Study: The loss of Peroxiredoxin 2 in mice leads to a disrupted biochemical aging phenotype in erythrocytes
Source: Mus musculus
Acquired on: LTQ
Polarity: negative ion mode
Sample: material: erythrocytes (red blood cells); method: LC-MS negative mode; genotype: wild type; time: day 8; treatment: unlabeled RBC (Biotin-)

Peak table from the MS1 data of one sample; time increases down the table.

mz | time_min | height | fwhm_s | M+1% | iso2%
428.7 | 6.09 | 3.6e3 | 12 | - | -
361.4 | 6.09 | 3.5e3 | 16 | - | -
738.7 | 6.09 | 3.0e3 | 5 | - | -
469.3 | 6.09 | 3.0e3 | 3 | - | -
852.6 | 6.09 | 2.5e3 | 4 | - | -
835.7 | 6.10 | 1.3e4 | 11 | - | -
353.2 | 6.10 | 8.0e3 | 4 | - | -
882.0 | 6.10 | 7.0e3 | 15 | - | -
661.7 | 6.10 | 5.0e3 | 5 | - | -
358.2 | 6.10 | 5.0e3 | 10 | - | -
507.7 | 6.10 | 4.1e3 | 5 | - | -
240.1 | 6.10 | 3.6e3 | 3 | - | -
679.8 | 6.10 | 3.6e3 | 7 | - | -
263.3 | 6.10 | 3.5e3 | 19 | - | -
733.6 | 6.10 | 3.1e3 | 6 | - | -
677.7 | 6.10 | 3.0e3 | 12 | - | -
258.3 | 6.10 | 3.0e3 | 2 | - | -
427.4 | 6.10 | 2.6e3 | 6 | - | -
518.5 | 6.11 | 9.9e3 | 35 | - | -
144.2 | 6.11 | 9.3e3 | 35 | - | -
808.3 | 6.11 | 8.7e3 | 14 | 68 | -
475.5 | 6.11 | 8.2e3 | 15 | - | -
448.5 | 6.11 | 8.1e3 | 2 | - | -
401.2 | 6.11 | 6.4e3 | 4 | - | -
210.1 | 6.11 | 5.9e3 | 15 | - | -
413.4 | 6.11 | 5.5e3 | 8 | - | -
154.2 | 6.11 | 5.5e3 | 21 | - | -
690.5 | 6.11 | 5.3e3 | 11 | - | -
867.3 | 6.11 | 4.8e3 | 9 | - | -
778.7 | 6.11 | 4.6e3 | 6 | - | -
414.6 | 6.11 | 4.2e3 | 7 | - | -
587.2 | 6.11 | 3.9e3 | 4 | - | -
466.6 | 6.11 | 2.5e3 | 5 | - | -
260.2 | 6.11 | 2.4e3 | 15 | - | -
365.2 | 6.11 | 2.1e3 | 5 | - | -
381.4 | 6.11 | 1.2e4 | 5 | - | -
715.5 | 6.11 | 5.5e3 | 5 | - | -
869.2 | 6.11 | 3.8e3 | 9 | - | -
745.7 | 6.11 | 3.4e3 | 6 | - | -
726.6 | 6.11 | 2.2e3 | 8 | - | -
673.5 | 6.11 | 1.6e3 | 2 | - | -
751.4 | 6.11 | 1.5e3 | 2 | - | -
805.9 | 6.12 | 9.7e3 | 3 | - | -
264.3 | 6.12 | 9.4e3 | 8 | - | -
662.7 | 6.12 | 7.9e3 | 7 | - | -
709.4 | 6.12 | 6.6e3 | 5 | - | -
692.9 | 6.12 | 5.4e3 | 3 | 46 | -
196.1 | 6.12 | 4.5e3 | 21 | - | -
217.1 | 6.12 | 4.4e3 | 29 | - | -
247.1 | 6.12 | 4.4e3 | 6 | - | -
777.5 | 6.12 | 4.4e3 | 5 | - | -
562.6 | 6.12 | 3.6e3 | 6 | - | -
815.6 | 6.12 | 3.2e3 | 3 | - | -
624.7 | 6.12 | 2.9e3 | 8 | - | -
182.2 | 6.13 | 1.0e4 | 52 | - | -
763.5 | 6.13 | 9.7e3 | 10 | - | -
749.5 | 6.13 | 7.7e3 | 4 | - | -
326.7 | 6.13 | 7.4e3 | 2 | - | -
207.1 | 6.13 | 7.3e3 | 23 | - | -
407.7 | 6.13 | 6.6e3 | 6 | - | -
276.2 | 6.13 | 5.5e3 | 3 | - | -
907.9 | 6.13 | 4.8e3 | 9 | - | -
491.7 | 6.13 | 4.7e3 | 2 | - | -
843.5 | 6.13 | 4.5e3 | 3 | - | -
302.9 | 6.13 | 4.3e3 | 4 | - | -
251.5 | 6.13 | 4.2e3 | 7 | - | -
594.8 | 6.13 | 3.7e3 | 8 | - | -
707.1 | 6.13 | 3.6e3 | 6 | - | -
387.4 | 6.13 | 3.6e3 | 5 | - | -
627.2 | 6.13 | 3.3e3 | 3 | - | -
611.1 | 6.13 | 3.3e3 | 6 | - | -
236.2 | 6.13 | 3.2e3 | 12 | - | -
335.4 | 6.13 | 3.0e3 | 5 | - | -
841.7 | 6.13 | 2.9e3 | 3 | - | -
383.5 | 6.13 | 2.8e3 | 13 | - | -
455.5 | 6.13 | 2.5e3 | 7 | - | -
623.6 | 6.13 | 2.0e3 | 6 | - | -
322.4 | 6.13 | 1.9e3 | 3 | - | -
886.1 | 6.13 | 1.2e4 | 4 | - | -
714.5 | 6.13 | 8.0e3 | 7 | - | -
644.6 | 6.13 | 7.7e3 | 14 | - | -
168.2 | 6.13 | 7.0e3 | 28 | - | -
360.3 | 6.13 | 6.0e3 | 6 | - | -
868.2 | 6.13 | 5.5e3 | 6 | - | -
385.3 | 6.13 | 3.8e3 | 5 | - | -
289.2 | 6.13 | 3.1e3 | 7 | - | -
929.8 | 6.13 | 2.7e3 | 4 | - | -
870.1 | 6.14 | 1.2e4 | 15 | 74 | -
720.6 | 6.14 | 7.2e3 | 7 | 61 | -
420.4 | 6.14 | 7.1e3 | 10 | - | -
373.5 | 6.14 | 6.9e3 | 8 | - | -
695.6 | 6.14 | 6.0e3 | 6 | 42 | -
666.7 | 6.14 | 5.0e3 | 4 | - | -
272.3 | 6.14 | 4.9e3 | 4 | - | -
391.3 | 6.14 | 3.4e3 | 5 | - | -
337.5 | 6.14 | 3.0e3 | 6 | - | -
323.4 | 6.14 | 3.0e3 | 9 | - | -
167.1 | 6.15 | 1.3e4 | 41 | - | -
876.6 | 6.15 | 1.2e4 | 20 | - | -
242.4 | 6.15 | 7.4e3 | 3 | - | -
